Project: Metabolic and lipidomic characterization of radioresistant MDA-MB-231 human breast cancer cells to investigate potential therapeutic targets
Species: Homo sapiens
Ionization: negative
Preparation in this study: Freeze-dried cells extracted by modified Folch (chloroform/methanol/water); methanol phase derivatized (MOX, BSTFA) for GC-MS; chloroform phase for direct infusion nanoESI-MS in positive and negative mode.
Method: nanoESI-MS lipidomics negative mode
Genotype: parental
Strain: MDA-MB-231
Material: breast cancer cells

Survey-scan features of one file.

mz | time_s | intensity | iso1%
587.5 | 29 | 7.2e3 | -
563.7 | 29 | 8.3e3 | -
785.6 | 30 | 9.3e3 | -
565.1 | 30 | 1.2e4 | -
565.6 | 30 | 6.6e3 | -
562.1 | 30 | 1.3e4 | -
786.8 | 30 | 9.3e3 | -
587.0 | 30 | 8.7e3 | -
788.0 | 30 | 1.2e4 | -
584.9 | 31 | 1.6e4 | 45
885.6 | 31 | 1.1e4 | 62
561.0 | 31 | 9.0e3 | -
887.6 | 31 | 7.4e3 | -
563.1 | 31 | 2.0e4 | -
564.1 | 31 | 1.3e4 | -
537.3 | 31 | 1.2e4 | -
760.4 | 31 | 9.3e3 | -
586.2 | 31 | 8.4e3 | -
807.8 | 31 | 7.2e3 | -
537.1 | 32 | 1.5e4 | -
559.0 | 32 | 7.9e3 | -
536.1 | 32 | 8.3e3 | -
584.5 | 32 | 1.2e4 | -
535.7 | 32 | 7.3e3 | -
563.0 | 32 | 1.9e4 | -
788.3 | 32 | 1.1e4 | 56
585.7 | 32 | 7.6e3 | -
761.4 | 32 | 7.4e3 | -
808.3 | 33 | 6.5e3 | -
760.0 | 33 | 8.4e3 | -
559.2 | 33 | 7.1e3 | -
563.9 | 33 | 1.1e4 | -
787.2 | 33 | 8.7e3 | -
785.3 | 33 | 7.5e3 | -
788.7 | 33 | 9.4e3 | -
747.6 | 33 | 6.7e3 | -
534.7 | 33 | 9.2e3 | -
609.0 | 33 | 7.6e3 | -
565.0 | 33 | 1.3e4 | -
566.1 | 33 | 8.0e3 | -
